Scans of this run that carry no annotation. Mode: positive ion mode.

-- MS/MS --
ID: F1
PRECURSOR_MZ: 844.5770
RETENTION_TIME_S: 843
# ProductMz	Abund [%]
844.5799	100
829.3379	4
810.3796	4
809.5378	5
786.7133	3
771.5754	4
739.3177	3
589.3620	3
443.1403	4
324.8330	3
221.0845	3

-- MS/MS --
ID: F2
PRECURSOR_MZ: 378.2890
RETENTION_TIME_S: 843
# ProductMz	Abund [%]
350.2778	33
349.2611	35
319.1310	60
301.2194	35
293.2322	100
253.1697	35
233.1269	33
191.0659	35
165.0680	33
165.0582	47
105.0719	35
96.0297	44
85.0318	93

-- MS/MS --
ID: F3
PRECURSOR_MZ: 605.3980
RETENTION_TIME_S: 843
# ProductMz	Abund [%]
587.5455	55
506.3375	58
407.3091	64
406.4053	58
357.2258	76
345.2224	100
265.2627	61
202.0248	58
195.1162	55

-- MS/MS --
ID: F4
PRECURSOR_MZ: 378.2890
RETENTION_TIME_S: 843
# ProductMz	Abund [%]
336.2017	37
291.1842	55
289.7467	47
249.1975	100
222.1347	57
200.1553	86
138.0350	75
123.1136	37
101.0752	39

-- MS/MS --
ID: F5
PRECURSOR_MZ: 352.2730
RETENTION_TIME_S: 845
# ProductMz	Abund [%]
307.3010	40
307.1750	24
279.1122	24
279.0915	100
265.1049	22
253.1854	29
225.0139	41
211.1346	22
187.0250	33
121.1001	23
87.0554	21

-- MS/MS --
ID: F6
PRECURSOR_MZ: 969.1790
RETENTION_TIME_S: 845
# ProductMz	Abund [%]
969.1716	100
960.7178	5
907.5898	5
907.0355	5
794.7093	9
668.1729	5
654.7717	22
631.9648	5
519.3882	5
484.0817	5
478.3885	5
425.2067	5
399.8277	5

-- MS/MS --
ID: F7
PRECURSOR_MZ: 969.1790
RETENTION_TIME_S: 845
# ProductMz	Abund [%]
969.1773	100
699.5482	9
660.4656	14
512.3941	9
414.0616	11
277.1062	13
241.1752	13
117.9507	9
117.0950	15
81.0335	18

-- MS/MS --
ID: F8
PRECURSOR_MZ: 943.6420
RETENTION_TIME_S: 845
# ProductMz	Abund [%]
943.6559	100
907.1463	6
858.9728	5
818.0007	6
784.3679	5
732.6461	5
649.4109	6
469.3972	6
299.0963	5

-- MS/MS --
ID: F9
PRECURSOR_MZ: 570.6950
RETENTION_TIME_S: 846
# ProductMz	Abund [%]
553.4751	29
530.4665	30
371.2292	26
365.2327	30
345.0680	33
133.0891	29
109.0852	26
89.0574	100

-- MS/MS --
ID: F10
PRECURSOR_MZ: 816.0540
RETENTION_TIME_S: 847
# ProductMz	Abund [%]
816.0616	100
771.7880	8
654.4523	7
630.4318	11
629.5714	5
503.3808	5
393.4183	7
383.2182	6
378.1889	5
351.2946	5
331.2191	9
321.1753	6
74.0998	5

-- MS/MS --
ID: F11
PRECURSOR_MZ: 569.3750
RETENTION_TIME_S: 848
# ProductMz	Abund [%]
569.3782	40
559.8463	40
524.2964	44
490.3615	51
458.3068	56
427.3430	91
371.2266	42
361.2871	44
361.1366	44
249.1114	40
133.0940	60
133.0846	100
89.0671	44
89.0595	49

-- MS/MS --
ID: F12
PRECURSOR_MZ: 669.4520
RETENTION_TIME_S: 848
# ProductMz	Abund [%]
634.5120	40
564.3740	40
559.3544	38
377.2705	54
355.0780	40
344.1500	36
328.0126	36
326.2155	74
312.2942	36
307.2673	84
300.2878	44
272.2496	40
243.1856	100
223.0663	36
197.1223	40
117.0863	36
81.0310	44
57.0344	36

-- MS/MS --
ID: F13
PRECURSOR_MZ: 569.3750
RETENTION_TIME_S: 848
# ProductMz	Abund [%]
569.3678	34
523.0067	56
517.3542	36
447.2905	42
371.2390	49
371.2259	100
133.0869	31
89.0575	41

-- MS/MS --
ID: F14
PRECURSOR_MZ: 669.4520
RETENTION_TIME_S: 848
# ProductMz	Abund [%]
669.4465	100
653.4153	13
634.5092	10
633.5031	12
633.4833	21
628.3788	9
413.1216	11
403.2285	12
357.0895	16
354.3400	13
313.1352	13
295.1238	13
281.0445	13
273.1664	10
236.0610	20
221.0885	9
175.0817	16
173.1137	14

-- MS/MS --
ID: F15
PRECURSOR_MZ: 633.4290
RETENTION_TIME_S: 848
# ProductMz	Abund [%]
587.5024	60
547.3903	67
501.1572	100
478.1884	70
475.3405	73
466.2450	67
433.2901	83
377.2208	67
324.1432	60
251.2600	87
195.0971	87

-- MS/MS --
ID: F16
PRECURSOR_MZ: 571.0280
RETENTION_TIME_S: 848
# ProductMz	Abund [%]
490.7985	100
371.2236	51
299.2854	33
248.1414	30
233.1556	74
228.2420	56
221.1444	34
133.0872	33

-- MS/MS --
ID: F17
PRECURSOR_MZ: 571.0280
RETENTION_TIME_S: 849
# ProductMz	Abund [%]
552.5059	100
530.3533	17
526.7849	18
455.1523	20
398.3017	16
348.1571	14
327.2053	44
284.1745	17
240.1214	18
149.0258	18
133.0903	94
133.0783	14

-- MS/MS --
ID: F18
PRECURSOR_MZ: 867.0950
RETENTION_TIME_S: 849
# ProductMz	Abund [%]
867.0939	100
822.5243	7
622.4297	10
587.9382	9
582.4279	6
283.0581	10
124.0895	8
111.0957	6

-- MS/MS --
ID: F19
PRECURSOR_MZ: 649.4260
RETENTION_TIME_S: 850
# ProductMz	Abund [%]
632.5576	47
621.7835	47
621.3255	63
612.5236	53
601.3742	76
562.0667	58
549.3470	53
510.4557	47
433.3393	47
367.1498	50
333.2184	60
328.2444	92
241.1323	100
229.0430	58
162.0841	60

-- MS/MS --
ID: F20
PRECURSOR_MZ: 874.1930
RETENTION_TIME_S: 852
# ProductMz	Abund [%]
815.1964	30
793.5624	42
755.4701	79
720.4372	31
643.4551	39
620.4203	28
604.4136	30
577.1379	55
523.4285	100
503.0897	27
385.1881	28
64.9800	27

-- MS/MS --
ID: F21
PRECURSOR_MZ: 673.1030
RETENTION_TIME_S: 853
# ProductMz	Abund [%]
667.0532	89
652.9247	67
399.2756	89
297.1469	74
145.0917	96
129.0938	100
117.0915	78

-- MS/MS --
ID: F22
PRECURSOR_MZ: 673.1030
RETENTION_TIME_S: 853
# ProductMz	Abund [%]
636.4379	79
600.3912	100
556.7431	96
506.2290	87
491.2835	92
461.2196	75
264.1526	92
222.1180	75

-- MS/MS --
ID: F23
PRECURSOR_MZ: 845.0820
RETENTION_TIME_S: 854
# ProductMz	Abund [%]
845.0844	100
809.5611	1
805.4595	1
799.5742	1
772.5714	1
761.4602	1
676.2155	1
664.5385	1
642.4753	1
637.2738	1
631.3986	1
602.8225	1
589.0310	1
567.5701	1
477.8607	1
369.1168	2
207.0313	1
157.1228	1

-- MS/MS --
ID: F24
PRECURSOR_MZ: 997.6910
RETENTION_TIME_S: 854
# ProductMz	Abund [%]
997.6890	100
995.6993	5
938.7642	7
915.9316	7
911.9141	5
871.6659	10
849.6050	8
847.8806	6
694.0397	7
637.3246	6
489.4876	5
487.3794	6
429.0739	5
425.0811	5

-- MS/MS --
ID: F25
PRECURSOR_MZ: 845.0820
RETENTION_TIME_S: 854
# ProductMz	Abund [%]
845.0811	100
830.9157	1
817.4717	1
803.0259	1
801.2090	3
761.4390	1
758.9824	1
739.1205	1
712.5046	1
707.1290	1
689.9747	1
675.3702	1
607.4205	1
539.1746	1
367.0599	1
280.1848	1
273.1660	1
251.1501	1

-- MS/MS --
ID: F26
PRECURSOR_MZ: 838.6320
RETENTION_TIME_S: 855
# ProductMz	Abund [%]
838.6417	100
805.2346	5
793.6076	3
756.9775	5
747.5272	3
670.8929	4
670.3297	3
523.3860	4
500.3063	3
459.1211	5
429.2777	3
415.8215	4
349.2564	3
329.2619	3
329.1657	4
233.1783	5
215.1045	5
173.1329	3

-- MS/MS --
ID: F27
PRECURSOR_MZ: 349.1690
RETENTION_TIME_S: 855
# ProductMz	Abund [%]
349.1733	100
293.2234	46
263.1226	44
246.0832	40
207.1679	44
199.1395	44
191.1105	68
179.0671	44
137.0755	53
136.0943	46
96.9159	70

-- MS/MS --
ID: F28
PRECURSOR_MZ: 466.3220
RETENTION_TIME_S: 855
# ProductMz	Abund [%]
449.4424	43
427.3163	51
426.1914	39
425.3014	41
394.2342	37
386.1982	53
377.1792	41
353.1045	37
328.2133	100
247.1393	51
239.1538	57
190.0627	41
151.0908	49
142.1179	47
133.0838	37

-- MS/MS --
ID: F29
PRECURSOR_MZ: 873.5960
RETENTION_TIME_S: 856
# ProductMz	Abund [%]
873.5975	100
856.3806	4
845.6740	5
845.5879	5
838.6210	4
820.2456	5
800.5280	4
707.6385	5
705.4262	5
684.5021	5
353.3211	5
300.9689	6
246.1749	6
118.9704	4

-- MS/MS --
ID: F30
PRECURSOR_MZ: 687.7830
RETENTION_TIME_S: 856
# ProductMz	Abund [%]
687.7907	100
633.6675	8
606.8886	7
592.7803	6
523.3829	8
474.8250	6
412.3028	5
339.2398	8
316.2734	7
292.1976	6
225.0004	7
224.0841	6
214.1903	8

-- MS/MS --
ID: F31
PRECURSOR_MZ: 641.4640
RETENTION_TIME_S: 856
# ProductMz	Abund [%]
605.4477	5
597.5217	5
559.9949	6
409.2702	3
386.2447	16
385.2400	100
369.2602	4
308.1789	3
279.0963	7
244.0868	4
101.0688	4

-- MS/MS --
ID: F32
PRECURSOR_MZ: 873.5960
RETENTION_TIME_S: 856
# ProductMz	Abund [%]
873.5887	100
846.0576	5
845.6157	7
828.5347	6
811.5519	6
773.2927	6
600.4551	7
526.1248	5
421.2244	5
143.9197	9

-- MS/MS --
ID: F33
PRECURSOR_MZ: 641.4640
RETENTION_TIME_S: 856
# ProductMz	Abund [%]
641.4572	15
623.4745	4
579.4959	5
551.4089	6
511.0716	5
487.4528	4
397.3058	4
386.2452	47
385.2379	100
319.2267	5
89.0572	4

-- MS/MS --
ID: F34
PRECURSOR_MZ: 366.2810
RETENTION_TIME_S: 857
# ProductMz	Abund [%]
330.2799	44
326.9699	58
325.3794	94
324.9887	36
285.0974	36
221.0890	100

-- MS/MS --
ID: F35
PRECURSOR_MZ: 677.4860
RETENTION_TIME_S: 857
# ProductMz	Abund [%]
663.4221	73
643.4176	67
642.3723	77
625.5706	83
609.4146	60
384.1998	60
173.1595	60
155.0434	100

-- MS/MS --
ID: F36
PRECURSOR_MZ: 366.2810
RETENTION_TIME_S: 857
# ProductMz	Abund [%]
326.9764	100
325.9951	58
324.9748	97
293.1519	81
285.9063	77
263.1244	58
249.1615	64
238.1712	81
225.0760	64
223.0134	64
221.0724	68
199.0917	68
193.0877	74
163.1251	64
133.0980	58

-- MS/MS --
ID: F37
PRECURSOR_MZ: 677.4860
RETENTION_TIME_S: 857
# ProductMz	Abund [%]
677.4821	100
672.7094	4
648.4087	4
646.4636	5
592.3718	5
491.4278	4
478.3243	4
471.2698	4
459.2739	4
450.3046	5
449.2965	4
367.2552	6
337.1855	4
240.8624	4
133.0823	4

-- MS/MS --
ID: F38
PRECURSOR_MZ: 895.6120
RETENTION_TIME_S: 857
# ProductMz	Abund [%]
895.6137	100
832.9894	6
822.5515	4
819.0792	8
776.5283	4
757.0295	4
726.9582	4
700.6612	7
700.4677	12
692.0461	8
608.9385	4
605.5367	7
598.4616	5
536.4517	4
361.2192	9

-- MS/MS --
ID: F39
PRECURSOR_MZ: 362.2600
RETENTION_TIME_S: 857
# ProductMz	Abund [%]
362.2583	67
348.3217	100
322.2271	35
292.1931	30
261.1922	63
237.1085	40
213.1293	42
177.0836	32
166.9642	42
151.0770	38

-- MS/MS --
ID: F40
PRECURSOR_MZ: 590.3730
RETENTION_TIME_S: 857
# ProductMz	Abund [%]
550.4443	56
516.3021	64
439.3184	54
332.1950	62
324.1483	46
291.2402	100
279.1241	56
265.0617	49
259.9611	46
211.0933	95
178.1241	51
145.9963	64

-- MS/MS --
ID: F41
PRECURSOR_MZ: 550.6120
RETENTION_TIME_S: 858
# ProductMz	Abund [%]
499.0419	100
424.6771	63
385.1881	59
284.2462	63
282.2028	66
274.1419	59
261.1754	72
141.0728	72
118.0756	94

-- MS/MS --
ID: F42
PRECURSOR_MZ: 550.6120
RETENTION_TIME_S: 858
# ProductMz	Abund [%]
513.9792	50
511.4071	48
468.3389	27
435.2761	100
109.1113	74

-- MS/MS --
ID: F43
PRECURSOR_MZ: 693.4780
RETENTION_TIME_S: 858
# ProductMz	Abund [%]
676.5876	39
653.4685	27
625.2814	30
527.4055	33
527.3777	30
524.1837	27
485.2551	41
463.3149	32
327.2688	100
283.1707	27
236.1995	32
233.1196	32

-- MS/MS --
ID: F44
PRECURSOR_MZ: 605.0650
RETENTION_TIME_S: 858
# ProductMz	Abund [%]
546.4208	68
543.4010	50
543.2852	45
522.9689	45
484.3417	57
475.9197	100
467.3070	77
410.2614	41
401.7031	77
391.1596	48
372.1682	41
277.1574	70
253.1047	70
104.1067	80

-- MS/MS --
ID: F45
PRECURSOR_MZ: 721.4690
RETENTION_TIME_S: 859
# ProductMz	Abund [%]
721.4728	100
711.8156	9
640.9399	33
575.9622	9
560.9877	10
515.7596	10
452.2212	8
450.8741	9
443.3049	12
434.2899	12
381.8195	11
344.2151	18
227.0885	10
173.1154	17

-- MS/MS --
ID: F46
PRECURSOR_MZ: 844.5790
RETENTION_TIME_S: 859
# ProductMz	Abund [%]
783.6539	23
650.4700	34
590.3809	33
548.2651	100
443.1449	23
421.3106	25
117.0902	32
107.9709	41

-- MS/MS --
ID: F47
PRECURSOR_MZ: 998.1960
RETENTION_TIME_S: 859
# ProductMz	Abund [%]
998.1841	100
963.2981	7
899.0806	4
880.5686	5
859.5739	4
778.9854	11
734.5547	7
707.5353	4
478.2867	5
335.2179	4
77.8759	6

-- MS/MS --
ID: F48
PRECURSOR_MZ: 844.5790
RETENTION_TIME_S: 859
# ProductMz	Abund [%]
800.4695	75
773.8336	68
750.5048	89
686.0106	89
583.1909	71
575.4531	93
391.2653	100
369.1168	68

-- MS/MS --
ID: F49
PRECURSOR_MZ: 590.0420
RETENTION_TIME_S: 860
# ProductMz	Abund [%]
505.2274	51
491.3788	100
376.1918	51
339.1884	51
232.1367	54
212.2366	94

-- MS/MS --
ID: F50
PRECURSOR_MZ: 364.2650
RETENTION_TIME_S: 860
# ProductMz	Abund [%]
364.2632	100
321.1703	43
251.1392	39
251.0848	41
228.0108	41
209.1178	39
181.0597	45
144.0846	60

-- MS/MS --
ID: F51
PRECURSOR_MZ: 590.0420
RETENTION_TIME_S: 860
# ProductMz	Abund [%]
577.7946	75
454.2880	49
433.3755	49
365.3274	45
277.1111	74
155.1916	100

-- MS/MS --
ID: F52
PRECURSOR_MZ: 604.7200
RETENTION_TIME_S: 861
# ProductMz	Abund [%]
522.8746	70
464.3358	67
433.3139	67
403.2385	67
387.2200	100
252.1551	70
107.9670	85

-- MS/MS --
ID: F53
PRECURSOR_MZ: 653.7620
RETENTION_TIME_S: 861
# ProductMz	Abund [%]
641.3132	66
636.5791	72
636.5536	66
625.3772	56
616.4635	91
609.3741	56
608.4249	75
608.3923	75
607.3454	66
590.5593	78
534.3925	75
511.3994	56
384.1395	84
281.2676	59
183.0071	100
64.9767	56

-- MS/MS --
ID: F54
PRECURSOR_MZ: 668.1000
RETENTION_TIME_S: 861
# ProductMz	Abund [%]
668.0990	100
650.5768	22
643.9065	33
608.3073	18
586.9607	18
582.4420	20
548.8425	21
439.3812	21
429.0723	19
427.3325	21
409.5048	21
373.2477	30
356.0710	18
251.1296	21
133.0980	21
117.0915	19

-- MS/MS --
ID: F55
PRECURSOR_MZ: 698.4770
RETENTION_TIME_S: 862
# ProductMz	Abund [%]
698.4859	100
653.5467	7
637.4017	6
614.4048	4
585.4339	5
505.3566	15
320.0626	4
201.0828	4
154.9734	5
102.1366	7

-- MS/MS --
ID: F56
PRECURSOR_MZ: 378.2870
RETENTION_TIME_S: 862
# ProductMz	Abund [%]
361.1687	24
336.2173	37
336.1949	100
296.1085	25
251.0939	38
249.1059	32
247.1007	32
233.0838	30
223.1385	35
193.0572	47
150.1091	30
144.0930	24
69.0443	37

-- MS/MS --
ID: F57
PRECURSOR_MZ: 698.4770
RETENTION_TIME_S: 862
# ProductMz	Abund [%]
698.4814	100
680.6729	4
680.5749	2
613.0040	4
599.1008	2
539.3755	2
445.3009	2
183.0604	2
147.0015	2

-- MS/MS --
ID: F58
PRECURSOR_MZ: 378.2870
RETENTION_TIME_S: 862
# ProductMz	Abund [%]
378.2817	53
363.2623	33
361.1555	60
337.3465	55
337.1691	33
331.1714	35
280.0793	38
265.0928	33
219.1116	100
209.0794	36
201.0389	44
183.1163	36
172.0932	35
165.1631	44
161.0413	45
137.0771	33
124.0500	33
105.9420	35

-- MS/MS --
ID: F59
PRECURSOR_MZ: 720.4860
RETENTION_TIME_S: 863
# ProductMz	Abund [%]
712.6915	51
691.8062	61
684.9473	100
640.4963	75
620.4139	43
607.4164	67
580.3512	75
471.3982	41
433.2789	45
387.2440	45
295.2226	37
259.0909	37
137.1342	90
134.1196	37

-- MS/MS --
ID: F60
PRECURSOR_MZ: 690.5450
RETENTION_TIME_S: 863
# ProductMz	Abund [%]
681.4992	77
679.4714	58
677.9621	38
673.0961	44
627.5383	38
575.6038	44
567.3947	38
532.4667	100
445.2719	60
99.0825	42

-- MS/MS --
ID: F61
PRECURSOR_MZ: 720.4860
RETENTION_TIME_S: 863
# ProductMz	Abund [%]
693.4308	68
679.4855	71
667.6203	71
633.5512	75
511.8313	71
447.2907	68
381.2518	100
217.0844	89
147.0020	100

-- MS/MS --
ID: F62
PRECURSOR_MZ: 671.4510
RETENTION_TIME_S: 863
# ProductMz	Abund [%]
671.4428	34
659.4237	26
656.3287	53
566.9689	43
553.4393	26
506.8875	26
501.5216	50
488.3294	37
467.3231	100
415.2903	41
386.2730	28
239.1318	26
186.1216	32
117.0939	62
89.0569	29

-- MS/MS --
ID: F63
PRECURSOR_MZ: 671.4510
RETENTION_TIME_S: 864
# ProductMz	Abund [%]
659.9948	37
633.4197	35
563.3746	37
554.3846	47
525.8376	42
496.3331	37
483.3137	35
439.2792	35
438.2842	44
430.9711	49
420.1810	35
413.2883	40
408.7680	100
390.2555	35
365.1116	37
331.2135	47
225.1534	51
197.1592	58

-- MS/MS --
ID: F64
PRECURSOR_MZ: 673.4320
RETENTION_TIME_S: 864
# ProductMz	Abund [%]
632.9453	45
629.4294	45
627.5249	68
615.5889	92
555.5264	100
415.2394	55
226.9425	52
179.0677	65
177.1225	90
159.1452	85
135.0897	62
133.0857	72
89.0623	48

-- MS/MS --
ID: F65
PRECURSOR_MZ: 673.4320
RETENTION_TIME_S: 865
# ProductMz	Abund [%]
637.5017	72
459.2766	83
413.2783	83
403.1017	86
246.1420	100
233.1415	72
171.1198	69

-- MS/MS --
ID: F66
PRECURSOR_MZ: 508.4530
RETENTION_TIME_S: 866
# ProductMz	Abund [%]
464.2168	6
449.2927	5
421.2525	4
392.9414	6
245.1960	5
216.1514	12
210.1501	100
206.2280	5
182.1522	16
129.0659	5
128.0760	25
128.0703	31
112.0426	4
111.0483	5
111.0407	9
110.0612	10
101.0818	6

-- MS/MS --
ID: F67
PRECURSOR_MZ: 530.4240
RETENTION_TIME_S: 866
# ProductMz	Abund [%]
495.3458	44
493.3083	100
474.2879	71
449.9398	51
380.1668	49
352.0454	51
321.1751	51
291.1931	49
210.9979	51
205.1593	44
167.0525	51
164.8095	73

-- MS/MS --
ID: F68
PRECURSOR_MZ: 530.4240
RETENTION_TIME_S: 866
# ProductMz	Abund [%]
489.4260	71
485.3761	41
476.3319	73
471.5411	37
459.5135	84
418.2149	37
345.2216	45
299.1012	63
295.1706	100
292.1416	39
277.1516	39
227.1409	37
167.0515	41
149.0640	57
141.1384	65
122.1047	63

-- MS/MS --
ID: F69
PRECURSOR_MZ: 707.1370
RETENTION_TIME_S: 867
# ProductMz	Abund [%]
707.1418	100
663.4687	5
663.4507	4
634.4897	11
607.4088	12
607.3757	4
607.3555	4
607.3281	9
564.4670	5
551.3220	4
497.2459	5
484.3381	5
419.8511	4
306.2193	5
285.2427	5
199.8797	4
163.1521	7
157.0984	4

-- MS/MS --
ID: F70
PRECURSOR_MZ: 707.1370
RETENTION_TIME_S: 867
# ProductMz	Abund [%]
707.1365	100
690.6109	8
687.1254	9
664.1844	23
663.4537	21
621.6349	16
607.4013	43
496.3020	12
355.3453	11
354.2613	9
233.1865	9
191.1893	15
175.1278	10

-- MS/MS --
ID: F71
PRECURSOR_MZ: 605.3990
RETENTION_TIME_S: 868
# ProductMz	Abund [%]
492.5901	26
453.1876	26
438.2420	32
407.2036	32
322.9479	29
321.2333	35
313.1071	26
302.1923	100
172.0637	28

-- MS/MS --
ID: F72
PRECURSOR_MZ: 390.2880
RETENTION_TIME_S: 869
# ProductMz	Abund [%]
383.8968	48
341.3240	50
248.1691	66
247.1321	100
232.1267	64
217.0472	43
185.1302	50
163.0573	41
137.0464	84
113.0643	41
67.0578	45

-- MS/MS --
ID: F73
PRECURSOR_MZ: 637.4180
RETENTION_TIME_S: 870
# ProductMz	Abund [%]
610.0838	100
609.7417	27
592.3842	36
547.2337	48
519.3175	27
502.9170	30
446.2251	30
409.7471	30
370.2731	73
260.0828	47
253.1917	32
244.1673	39
241.2141	29
240.2390	30
172.9838	27
107.0879	47

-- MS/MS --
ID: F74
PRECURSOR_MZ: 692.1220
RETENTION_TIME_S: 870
# ProductMz	Abund [%]
692.1290	100
630.1098	3
596.0856	2
522.4548	10
415.3136	4
115.1159	4
101.0696	2
101.0576	3

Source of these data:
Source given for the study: cover crops
Study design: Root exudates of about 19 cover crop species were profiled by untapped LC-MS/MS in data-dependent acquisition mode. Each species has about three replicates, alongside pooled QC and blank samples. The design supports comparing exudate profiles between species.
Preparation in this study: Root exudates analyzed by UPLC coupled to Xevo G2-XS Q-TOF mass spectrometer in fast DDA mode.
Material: root exudate
Study: CoverCrop RootExudates LCMS/MS DDA
